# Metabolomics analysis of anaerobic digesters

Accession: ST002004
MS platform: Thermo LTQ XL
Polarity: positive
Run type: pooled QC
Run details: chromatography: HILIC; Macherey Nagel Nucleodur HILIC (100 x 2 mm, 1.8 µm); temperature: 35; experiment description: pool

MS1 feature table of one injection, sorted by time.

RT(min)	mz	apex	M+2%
11.89	136.941	1.5e4	-
11.91	195.079	2.8e5	-
11.91	165.109	3.2e4	-
11.92	233.035	4.0e4	-
11.92	255.017	1.8e4	-
11.92	347.031	1.0e4	-
11.94	101.071	2.0e4	-
11.94	451.648	1.5e4	-
11.95	98.919	1.4e4	-
11.97	122.964	7.9e4	-
11.97	268.097	3.7e4	-
11.97	212.086	2.8e4	-
11.97	286.122	2.4e4	-
11.97	450.651	2.2e4	-
11.97	162.950	1.8e4	-
11.97	194.618	1.1e4	-
11.97	146.093	9.9e3	-
11.97	368.051	9.3e3	-
11.98	286.106	3.0e4	-
11.99	326.067	6.4e4	-
11.99	288.117	2.2e4	-
11.99	76.075	2.1e4	-
11.99	186.998	1.5e4	-
11.99	160.901	9.1e3	-
12.01	144.927	2.1e4	-
12.01	178.924	1.2e4	-
12.01	76.503	1.0e4	-
12.02	121.974	2.2e4	-
12.02	260.928	1.5e4	-
12.02	391.224	8.8e3	-
12.04	289.113	1.8e4	-
12.04	311.095	1.2e4	-
12.04	217.104	8.7e3	-
12.05	128.953	1.8e4	-
12.07	268.102	2.3e4	-
12.07	220.941	1.8e4	-
12.10	164.106	1.5e4	-
12.10	260.044	1.3e4	-
12.10	289.111	9.7e3	-
12.10	294.929	8.5e3	-
12.10	459.634	8.0e3	-
12.11	286.106	3.2e4	-
12.11	611.172	1.1e4	-
12.13	81.988	7.6e4	-
12.13	77.071	1.6e4	-
12.13	146.093	1.1e4	-
12.14	82.026	2.8e4	-
12.14	78.955	1.8e4	-
12.14	265.111	1.2e4	-
12.14	471.353	1.2e4	-
12.14	502.373	1.1e4	-
12.16	270.093	1.3e4	-
12.16	214.084	1.2e4	-
12.16	106.971	1.2e4	-
12.16	302.944	9.6e3	-
12.17	402.047	8.1e3	-
12.19	165.109	4.6e4	-
12.19	366.054	2.6e4	-
12.19	114.893	1.2e4	-
12.19	124.095	8.6e3	-
12.20	593.201	1.1e5	-
12.20	120.968	2.2e4	-
12.20	203.972	1.3e4	-
12.22	200.023	2.9e5	-
12.22	308.088	3.0e4	-
12.22	118.086	2.9e4	-
12.22	98.918	1.5e4	-
12.23	118.086	2.1e4	-
12.23	83.060	9.2e3	-
12.24	458.636	3.4e4	-
12.24	306.264	9.9e3	-
12.26	76.075	1.6e4	-
12.27	178.125	3.8e4	-
12.27	101.071	2.6e4	-
12.27	451.149	1.9e4	-
12.29	459.137	1.8e4	-
12.29	82.945	1.4e4	-
12.30	594.201	3.0e4	-
12.30	507.328	2.8e4	-
12.30	697.523	2.1e4	-
12.30	331.081	1.5e4	-
12.30	363.005	1.1e4	-
12.30	612.357	8.1e3	-
12.32	64.008	1.1e4	-
12.32	286.254	8.5e3	-
12.33	268.103	2.8e4	-
12.33	362.025	1.2e4	-
12.33	391.284	1.1e4	-
12.33	158.985	1.1e4	-
12.33	261.131	8.9e3	-
12.35	286.120	4.2e4	-
12.35	382.028	2.4e4	-
12.35	601.189	1.5e4	-
12.35	260.928	1.1e4	-
12.36	286.107	3.5e4	-
12.36	308.103	2.8e4	-
12.36	594.206	2.3e4	-
12.36	308.089	2.3e4	-
12.36	164.107	2.2e4	-
12.36	98.919	1.7e4	-
12.36	308.110	1.1e4	-
12.36	269.101	8.6e3	-
12.38	289.113	1.9e4	-
12.38	451.648	1.5e4	-
12.38	220.941	1.4e4	-
12.39	308.106	1.4e4	-
12.39	368.051	1.1e4	-
12.39	274.274	9.9e3	-
12.39	289.109	8.4e3	-
12.41	151.096	9.2e3	-
12.42	326.067	6.3e4	-
12.42	165.109	6.0e4	-
12.42	458.347	1.1e4	-
12.42	286.044	8.0e3	-
12.44	114.091	1.4e4	-
12.44	324.076	1.4e4	-
12.44	64.023	8.2e3	-
12.45	214.083	1.1e4	-
12.47	344.167	2.7e5	-
12.47	153.090	8.7e3	-
12.48	101.071	4.1e4	-
12.48	449.216	2.5e4	-
12.50	473.339	1.4e4	-
12.54	165.109	6.6e4	-
12.54	80.948	3.1e4	-
12.54	286.126	1.8e4	-
12.54	473.841	8.1e3	-
12.54	286.254	7.7e3	-
12.56	611.172	1.4e4	-
12.56	206.046	1.2e4	-
12.56	205.082	1.0e4	-
12.56	158.912	8.8e3	-
12.56	83.060	8.5e3	-
12.57	123.091	1.7e5	-
12.57	450.648	5.4e4	-
12.57	150.094	1.1e4	-
12.58	288.117	2.5e4	-
12.58	217.104	9.7e3	-
12.60	277.061	8.0e3	-
12.61	219.097	1.3e4	-
12.61	240.015	1.1e4	-
12.61	144.927	8.1e3	-
12.63	326.067	6.9e4	-
12.63	243.287	1.1e4	-
12.64	325.073	9.3e4	-
12.64	419.276	2.9e4	-
12.64	146.019	2.0e4	-
12.64	459.137	1.1e4	-
12.64	106.971	8.7e3	-
12.66	176.139	3.7e4	-
12.66	345.170	2.8e4	-
12.66	451.151	1.9e4	-
12.66	300.946	1.4e4	-
12.66	391.224	9.8e3	-
12.67	551.354	2.3e4	-
12.69	325.049	1.5e4	-
12.69	179.035	1.0e4	-
12.70	165.109	7.2e4	-
12.70	80.947	2.2e4	-
12.72	346.163	1.9e4	-
12.72	308.103	1.6e4	-
12.72	286.127	1.2e4	-
12.72	464.306	1.1e4	-
12.72	269.099	1.1e4	-
12.73	136.940	4.0e5	-
12.73	286.121	4.0e4	-
12.73	164.113	2.8e4	-
12.73	164.106	2.4e4	-
12.73	114.091	1.6e4	-
12.73	508.332	1.1e4	-
12.73	117.113	1.0e4	-
12.73	376.932	9.7e3	-
12.75	101.071	3.7e4	-
12.75	594.204	1.7e4	-
12.76	112.895	3.4e4	-
12.76	239.106	2.8e4	-
12.76	449.218	2.5e4	-
12.76	459.137	1.3e4	-
12.76	164.116	1.3e4	-
12.76	242.087	1.2e4	-
12.76	341.024	8.5e3	-
12.78	192.141	1.0e5	-
12.78	286.107	3.4e4	-
12.78	286.099	1.6e4	-
12.79	287.117	2.6e5	-
12.79	118.086	3.3e4	-
12.79	234.917	1.8e4	-
12.79	80.947	1.4e4	-
12.79	524.305	1.3e4	-
12.79	595.196	1.0e4	-
12.79	324.060	9.7e3	-
12.81	288.110	1.5e5	-
12.81	326.067	5.8e4	-
12.81	324.062	1.4e4	-
12.81	205.082	8.8e3	-
12.82	546.399	1.0e4	-
12.84	480.281	1.0e4	-
12.87	118.086	3.6e4	-
12.87	325.050	8.9e3	-
12.88	325.073	6.8e4	-
